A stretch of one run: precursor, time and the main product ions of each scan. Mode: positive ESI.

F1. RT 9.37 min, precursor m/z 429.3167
97.101 8
125.000 4
228.986 7
240.239 5
323.830 5
340.202 5
357.682 5
392.815 5
397.752 5
429.318 100

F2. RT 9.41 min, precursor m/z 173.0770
126.967 7
132.888 14
132.934 7
132.950 9
133.927 6
149.940 22
149.961 8
153.957 14
155.062 12
173.078 100

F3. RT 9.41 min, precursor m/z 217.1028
80.948 9
133.063 7
133.927 7
150.962 7
151.942 12
158.940 7
174.951 15
176.949 9
192.965 9
217.105 100

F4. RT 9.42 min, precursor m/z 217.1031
133.928 30
151.937 9
153.937 10
174.989 12
176.954 9
184.118 9
192.001 9
194.138 9
194.961 13
217.106 100

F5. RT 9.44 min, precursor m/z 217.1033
132.957 6
133.929 15
133.968 6
151.946 9
153.934 7
158.011 6
174.957 14
176.949 9
193.972 6
217.103 100

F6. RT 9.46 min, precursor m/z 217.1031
90.977 6
133.927 13
153.935 16
157.961 6
169.982 10
172.974 6
174.956 6
176.949 9
194.870 6
217.103 100

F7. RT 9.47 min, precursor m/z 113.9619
89.993 10
90.945 24
90.997 5
93.954 3
94.047 12
99.004 25
100.941 17
103.950 8
113.963 100

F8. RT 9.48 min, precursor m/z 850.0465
184.073 12
232.919 8
355.198 6
500.258 6
675.974 10
771.560 6
807.999 100
809.003 23
846.542 7
850.037 30

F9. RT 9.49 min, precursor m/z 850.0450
74.967 9
184.071 19
245.939 14
543.964 11
675.981 10
807.909 14
808.002 100
809.001 22
846.867 11
850.047 43

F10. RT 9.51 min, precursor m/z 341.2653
151.011 6
216.917 6
242.122 6
264.281 6
275.824 4
298.867 5
299.839 5
318.088 6
339.236 7
341.264 100

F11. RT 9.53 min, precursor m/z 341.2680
159.113 10
192.917 9
208.931 10
234.878 8
257.890 11
265.132 8
275.909 11
298.915 9
333.410 11
341.267 100

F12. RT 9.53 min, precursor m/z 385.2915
121.057 12
155.097 12
202.166 9
205.007 9
218.884 9
277.145 9
308.902 9
372.286 11
383.253 10
385.293 100

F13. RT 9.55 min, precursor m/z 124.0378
78.031 1
80.046 1
90.948 1
100.030 2
108.962 1
113.963 2
115.966 2
124.037 100

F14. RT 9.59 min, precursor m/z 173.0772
86.094 10
113.935 10
131.907 7
131.930 4
132.885 5
133.929 5
140.972 7
149.935 7
170.986 10
173.077 100

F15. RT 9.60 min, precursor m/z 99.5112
78.998 63
87.002 44
87.986 15
88.005 75
96.011 16
96.978 13
97.007 100
97.028 16
97.130 9

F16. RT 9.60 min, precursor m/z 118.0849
76.930 6
85.947 4
118.084 100

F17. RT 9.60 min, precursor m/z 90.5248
78.997 11
79.016 19
83.996 14
84.943 14
87.002 100
88.004 68
88.021 40
89.011 16

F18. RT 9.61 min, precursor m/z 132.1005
78.996 8
86.094 66
87.100 15
88.004 19
89.904 7
100.012 17
111.021 20
112.019 14
121.962 14
132.100 100

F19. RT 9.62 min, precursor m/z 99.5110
77.999 23
78.998 43
82.066 27
83.037 31
83.996 20
87.003 44
88.002 100
97.009 95

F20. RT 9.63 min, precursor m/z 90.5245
77.995 17
78.997 31
79.016 21
83.995 12
87.002 100
88.004 90
88.022 48

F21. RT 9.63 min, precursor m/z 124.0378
78.033 2
79.014 2
90.946 1
91.024 2
102.954 1
113.962 2
115.966 1
124.038 100

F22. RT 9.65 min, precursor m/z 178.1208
87.044 14
92.054 13
119.050 43
120.983 9
133.987 14
135.928 13
137.920 7
147.093 9
162.116 8
178.121 100

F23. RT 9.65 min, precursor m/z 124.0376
78.031 1
80.043 1
82.022 2
83.058 1
100.032 1
107.951 1
113.962 2
115.962 1
116.968 1
124.038 100

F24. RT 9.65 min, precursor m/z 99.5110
77.998 45
82.998 22
84.946 19
87.003 100
89.002 17
96.008 46
96.125 9
97.009 24
97.035 21
97.898 17

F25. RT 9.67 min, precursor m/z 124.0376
80.045 1
80.885 1
83.055 1
99.945 1
100.028 1
113.963 5
115.964 3
124.038 100

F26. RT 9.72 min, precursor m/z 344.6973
163.012 17
184.069 24
189.024 19
211.062 50
212.976 17
229.074 40
240.228 18
247.085 100
315.173 17
344.700 20

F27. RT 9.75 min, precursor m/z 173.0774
91.893 7
131.007 8
131.925 8
132.001 11
132.097 10
132.956 16
133.929 23
133.954 9
163.969 10
173.076 100

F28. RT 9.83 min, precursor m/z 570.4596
89.058 30
133.084 15
241.833 10
275.118 10
284.300 10
354.329 10
371.224 48
523.159 13
555.153 11
570.452 100

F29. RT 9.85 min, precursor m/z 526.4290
89.057 18
133.084 32
314.781 14
327.200 100
396.683 13
411.018 14
450.692 13
482.708 12
509.400 24
526.433 78

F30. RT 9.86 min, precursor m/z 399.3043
184.078 7
296.292 4
311.293 8
339.213 4
370.252 5
371.266 6
379.254 4
389.273 10
389.752 6
399.304 100

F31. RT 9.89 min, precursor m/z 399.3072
115.963 7
182.077 6
184.073 23
311.306 8
371.260 7
380.761 6
381.017 6
382.242 6
389.259 9
399.310 100

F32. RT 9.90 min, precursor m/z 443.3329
181.015 9
195.963 10
349.167 8
366.211 9
373.219 10
401.258 14
401.764 9
419.765 11
441.719 13
443.332 100

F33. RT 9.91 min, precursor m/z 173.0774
87.041 8
87.943 9
91.905 12
98.971 7
131.929 13
133.928 14
143.054 8
149.956 9
155.974 8
173.079 100

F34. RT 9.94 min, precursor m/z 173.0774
102.944 7
119.087 8
131.060 8
132.960 8
133.108 7
149.939 11
151.939 8
154.964 14
157.076 8
173.078 100

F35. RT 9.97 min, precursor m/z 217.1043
90.975 4
131.950 6
135.924 7
142.952 4
148.962 5
156.177 6
174.961 11
188.070 7
192.020 5
217.104 100

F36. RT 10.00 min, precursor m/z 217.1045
133.931 8
135.923 14
137.952 6
143.001 5
173.952 6
174.956 17
175.961 8
191.965 6
194.990 8
217.104 100

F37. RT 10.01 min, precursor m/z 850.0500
184.070 41
230.037 9
302.954 9
693.985 9
807.996 100
809.005 27
846.589 14
848.459 11
848.505 10
850.039 47

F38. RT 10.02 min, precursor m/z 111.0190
77.999 12
78.999 21
87.002 33
88.004 100
89.021 10
96.009 29
97.008 54
100.012 37
106.013 38
109.017 20

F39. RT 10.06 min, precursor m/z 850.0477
184.070 30
483.279 8
521.451 10
675.981 8
808.002 100
809.002 23
846.559 11
847.568 8
848.540 14
850.053 32

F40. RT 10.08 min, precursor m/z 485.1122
225.060 20
255.121 8
283.048 8
302.054 7
319.158 8
355.820 7
362.256 7
369.680 8
423.134 8
485.114 100

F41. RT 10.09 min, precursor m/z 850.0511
184.071 32
367.348 8
654.467 9
655.978 14
693.989 10
807.999 100
809.011 36
846.530 18
848.502 8
850.051 39

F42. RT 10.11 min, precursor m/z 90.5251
77.997 10
78.998 37
87.002 47
88.002 100
88.024 35

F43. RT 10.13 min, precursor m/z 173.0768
92.906 5
113.079 8
130.057 8
133.930 7
134.962 8
142.050 7
152.070 7
159.942 7
167.972 8
173.076 100

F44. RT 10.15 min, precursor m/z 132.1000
78.998 16
86.093 49
87.040 11
88.002 28
111.018 60
111.095 16
113.943 19
120.021 12
121.965 24
132.098 100

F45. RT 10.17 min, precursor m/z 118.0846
76.929 7
111.962 12
118.085 100

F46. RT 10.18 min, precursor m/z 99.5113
78.998 31
83.995 20
87.003 40
88.001 100
88.999 15
97.005 58
97.988 22
98.004 39

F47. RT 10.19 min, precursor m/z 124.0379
80.048 3
84.043 2
106.033 3
112.911 2
115.967 2
116.954 2
124.038 100

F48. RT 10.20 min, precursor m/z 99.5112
74.935 22
77.997 21
79.000 53
83.996 22
87.002 69
88.003 61
97.009 100
98.005 53

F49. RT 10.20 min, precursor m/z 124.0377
83.056 2
113.966 3
115.963 5
124.037 100

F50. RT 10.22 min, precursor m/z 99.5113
74.934 14
78.001 19
79.001 28
86.998 11
88.005 30
92.944 17
93.980 17
97.009 100
98.008 14

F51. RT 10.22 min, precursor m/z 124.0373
83.061 2
106.031 2
113.964 2
115.962 6
124.038 100

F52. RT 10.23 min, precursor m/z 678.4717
86.058 5
124.997 6
184.071 87
185.076 8
290.117 6
675.436 6
675.646 5
676.378 5
676.407 5
678.473 100

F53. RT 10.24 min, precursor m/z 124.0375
106.025 2
113.960 2
124.037 100

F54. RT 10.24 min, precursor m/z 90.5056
79.994 11
87.002 22
88.003 100
88.024 11

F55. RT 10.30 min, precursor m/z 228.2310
116.952 9
147.951 6
158.007 9
158.970 14
187.005 8
199.061 8
210.220 6
213.148 6
226.233 6
228.229 100

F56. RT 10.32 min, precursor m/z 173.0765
128.045 8
129.960 8
130.062 7
153.961 13
155.950 6
173.078 100

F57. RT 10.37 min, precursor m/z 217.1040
133.928 23
134.070 9
143.954 8
151.937 14
153.933 11
165.056 9
174.958 7
194.968 7
204.114 10
217.103 100

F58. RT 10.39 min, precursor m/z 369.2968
131.001 7
140.988 7
171.139 8
181.082 7
244.142 8
247.166 7
281.820 7
330.887 7
362.254 8
369.295 100

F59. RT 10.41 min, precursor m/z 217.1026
112.962 6
133.930 16
141.919 6
151.944 6
152.972 8
171.945 7
174.926 6
192.866 6
195.199 6
217.102 100

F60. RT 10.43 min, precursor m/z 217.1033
133.098 12
133.929 15
135.924 29
142.964 11
153.939 21
176.955 20
176.993 10
177.077 13
194.964 22
217.103 100

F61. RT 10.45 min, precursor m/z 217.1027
97.993 7
117.958 6
133.924 19
135.921 7
169.946 9
176.131 11
176.952 8
189.072 8
192.959 8
217.104 100

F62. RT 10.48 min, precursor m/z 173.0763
116.922 10
117.975 7
130.057 8
133.924 6
143.975 7
149.940 9
150.963 7
154.933 6
154.963 4
173.077 100

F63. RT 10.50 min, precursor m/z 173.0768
113.962 7
132.000 7
133.918 7
148.941 7
150.964 10
173.076 100

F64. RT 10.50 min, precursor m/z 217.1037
90.974 7
133.927 21
134.923 7
135.923 10
153.938 9
166.108 9
170.980 7
181.098 7
194.939 6
217.102 100

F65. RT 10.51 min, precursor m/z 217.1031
126.974 10
134.935 7
151.939 5
153.935 7
174.958 15
176.950 12
176.973 5
188.102 5
195.003 7
217.103 100

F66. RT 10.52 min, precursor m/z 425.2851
132.986 1
185.076 2
186.984 2
192.803 1
201.017 1
218.913 2
306.071 1
331.929 2
381.727 1
425.286 100

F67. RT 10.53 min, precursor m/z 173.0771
84.081 6
100.051 8
113.962 6
125.963 8
130.058 10
149.940 5
150.972 10
155.974 14
159.958 7
173.076 100

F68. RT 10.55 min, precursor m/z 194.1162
109.929 6
125.964 10
133.085 7
135.042 8
141.943 11
154.969 10
170.010 4
175.149 6
194.118 100

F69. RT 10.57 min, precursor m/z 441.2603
86.097 9
211.036 11
234.892 9
258.004 11
270.072 9
282.024 9
315.194 9
401.185 9
412.775 10
441.260 100

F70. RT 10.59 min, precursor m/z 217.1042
98.983 8
109.037 11
131.976 9
134.926 8
137.928 12
151.926 19
174.951 9
192.964 15
213.161 11
217.104 100

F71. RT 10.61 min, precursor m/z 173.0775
128.044 6
130.060 15
169.953 8
173.077 100

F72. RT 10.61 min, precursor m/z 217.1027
90.973 14
134.932 8
134.974 10
135.921 8
151.938 14
158.082 9
162.986 10
175.955 9
206.073 10
217.102 100

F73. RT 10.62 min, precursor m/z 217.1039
135.921 45
136.927 57
157.968 48
162.079 52
174.957 100
176.069 27
176.958 77
192.916 43
215.255 43

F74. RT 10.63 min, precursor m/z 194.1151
110.096 4
135.043 15
136.048 11
152.920 8
175.091 5
194.116 100

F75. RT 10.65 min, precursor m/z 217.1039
74.936 5
133.926 21
135.080 6
135.927 9
148.927 5
150.940 5
153.972 6
191.967 5
194.954 7
217.102 100

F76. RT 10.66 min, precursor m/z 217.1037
98.974 7
133.924 8
134.891 12
135.927 11
169.930 7
174.951 13
176.948 7
217.102 100

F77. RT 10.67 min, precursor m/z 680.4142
341.305 14
369.073 7
495.405 100
496.401 25
497.405 6
662.401 8
663.414 6
678.088 7
678.430 7
680.417 55

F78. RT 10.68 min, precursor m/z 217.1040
80.945 14
92.946 8
115.967 7
133.925 11
135.925 25
166.982 8
174.960 17
177.005 8
194.959 6
217.103 100

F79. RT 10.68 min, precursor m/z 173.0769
130.057 9
152.026 10
154.967 9
155.974 6
167.973 19
173.078 100

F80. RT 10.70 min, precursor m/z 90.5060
78.997 37
83.994 16
87.003 20
88.003 100

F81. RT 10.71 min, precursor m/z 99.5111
78.998 19
89.000 30
91.006 16
96.009 17
97.007 100
98.005 19

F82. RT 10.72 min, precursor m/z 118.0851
76.932 10
118.084 100

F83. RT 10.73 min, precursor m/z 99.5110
78.988 23
88.002 100
89.005 21
91.003 25
97.010 26
97.123 21
98.008 28

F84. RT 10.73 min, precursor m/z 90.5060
78.997 31
88.003 100
88.999 12

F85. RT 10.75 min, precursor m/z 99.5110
74.937 15
78.997 12
79.996 13
82.993 14
83.994 7
88.003 100
89.001 12
97.006 71
98.005 27

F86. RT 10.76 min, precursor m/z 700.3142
184.072 37
637.303 4
659.286 100
660.289 33
661.297 4

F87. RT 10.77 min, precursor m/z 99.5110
77.998 15
88.002 37
89.003 10
95.011 12
97.009 100

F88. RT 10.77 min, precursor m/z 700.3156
184.072 53
659.286 100
660.296 28
661.295 6

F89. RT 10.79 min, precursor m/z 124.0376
115.962 9
124.037 100

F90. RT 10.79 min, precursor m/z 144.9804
117.102 12
117.965 9
118.156 8
118.965 10
121.964 60
131.959 45
144.980 100

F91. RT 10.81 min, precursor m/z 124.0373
80.050 5
115.960 3
116.972 6
122.023 4
124.038 100

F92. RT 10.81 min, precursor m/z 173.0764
75.025 10
112.943 10
130.065 20
131.929 8
140.973 8
155.108 9
155.977 10
156.035 4
169.949 7
173.076 100

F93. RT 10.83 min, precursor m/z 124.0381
122.979 2
123.052 17
123.091 5
124.037 67
124.085 100

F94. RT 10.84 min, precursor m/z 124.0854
80.050 7
115.963 8
124.085 100

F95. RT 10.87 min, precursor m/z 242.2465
113.129 5
174.986 5
195.949 7
199.107 8
201.894 4
216.124 5
224.196 6
225.901 3
226.179 9
242.248 100

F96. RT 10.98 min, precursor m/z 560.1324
223.060 9
287.003 7
288.008 8
357.070 8
358.070 11
359.064 8
373.098 11
374.100 14
558.328 6
560.134 100

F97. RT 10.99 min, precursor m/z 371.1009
164.111 13
181.076 13
266.998 17
285.009 25
286.007 12
355.069 100
356.063 15
357.060 18
369.257 21
371.102 26

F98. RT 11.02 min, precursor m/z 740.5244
164.007 10
184.072 42
313.276 12
575.499 12
599.503 65
600.506 26
603.532 100
604.541 26
738.509 20
740.524 59

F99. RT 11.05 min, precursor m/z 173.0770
79.052 8
89.904 7
96.935 8
111.979 12
128.046 16
130.039 10
130.060 6
131.933 8
153.953 11
173.076 100

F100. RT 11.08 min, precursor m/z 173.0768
129.952 8
130.055 3
131.950 9
133.931 8
173.077 100

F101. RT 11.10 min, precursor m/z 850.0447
184.072 33
282.282 18
675.967 16
684.651 23
685.648 18
808.002 100
809.014 16
846.570 10
847.465 11
850.041 48

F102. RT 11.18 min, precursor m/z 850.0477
184.071 31
282.276 8
319.933 9
355.260 9
675.977 11
684.646 17
685.660 11
808.002 100
809.012 19
850.055 42

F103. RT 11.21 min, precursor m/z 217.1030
107.084 15
133.927 44
134.925 13
135.925 20
146.009 9
149.086 9
192.974 9
198.183 9
212.974 10
217.101 100

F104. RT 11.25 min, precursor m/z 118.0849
94.939 6
104.936 6
118.083 100

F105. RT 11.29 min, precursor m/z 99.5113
74.939 13
78.999 76
79.996 24
88.007 45
97.008 100

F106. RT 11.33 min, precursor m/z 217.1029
117.956 9
133.077 9
133.927 10
135.926 12
172.005 9
175.949 9
176.953 18
193.996 10
199.762 13
217.102 100

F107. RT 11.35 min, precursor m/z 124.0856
78.032 2
80.049 2
83.063 3
96.041 2
113.964 2
116.973 4
124.086 100

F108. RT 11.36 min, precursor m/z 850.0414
146.978 37
184.073 50
649.540 22
666.642 29
667.642 22
671.497 35
684.648 65
795.485 34
807.996 100
850.038 52

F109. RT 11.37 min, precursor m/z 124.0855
78.032 3
80.049 3
82.027 3
115.963 4
124.085 100

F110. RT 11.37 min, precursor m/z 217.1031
133.929 10
168.062 5
174.950 14
175.949 8
176.950 5
192.876 5
213.046 9
215.107 5
217.102 100

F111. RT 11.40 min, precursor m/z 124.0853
86.950 6
115.965 3
116.973 10
124.085 100

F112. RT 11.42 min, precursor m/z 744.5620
184.072 100
185.078 4
267.266 5
603.537 28
604.513 5
605.554 28
606.548 6
744.567 21

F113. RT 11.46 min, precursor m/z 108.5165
79.756 6
86.505 16
94.010 7
95.499 6
96.515 16
98.013 100
98.511 14
99.509 17
108.515 18

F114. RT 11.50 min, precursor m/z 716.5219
121.102 5
184.072 62
247.251 5
575.503 100
576.507 39
577.509 18
578.506 7
579.522 6
675.263 8
716.524 51

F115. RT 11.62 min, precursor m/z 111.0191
78.997 20
84.002 8
88.003 100
97.009 86
98.006 10
98.037 5
105.991 7
109.018 18

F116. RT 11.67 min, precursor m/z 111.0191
78.998 61
79.996 11
83.997 11
88.003 85
97.009 100
100.011 36
101.011 21
101.920 14
106.013 50
106.988 11

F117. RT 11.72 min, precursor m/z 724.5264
146.980 23
184.071 21
279.265 12
361.273 100
362.275 21
364.260 48
583.508 42
584.508 12
721.588 14
724.530 98

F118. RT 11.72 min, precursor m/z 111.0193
78.997 20
79.994 15
88.003 100
88.030 12
91.007 12
97.008 73
98.002 34
100.012 25
106.011 15
111.018 15

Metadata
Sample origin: Mus musculus
Instrument: maXis
Health: autism spectrum disorder model
Study: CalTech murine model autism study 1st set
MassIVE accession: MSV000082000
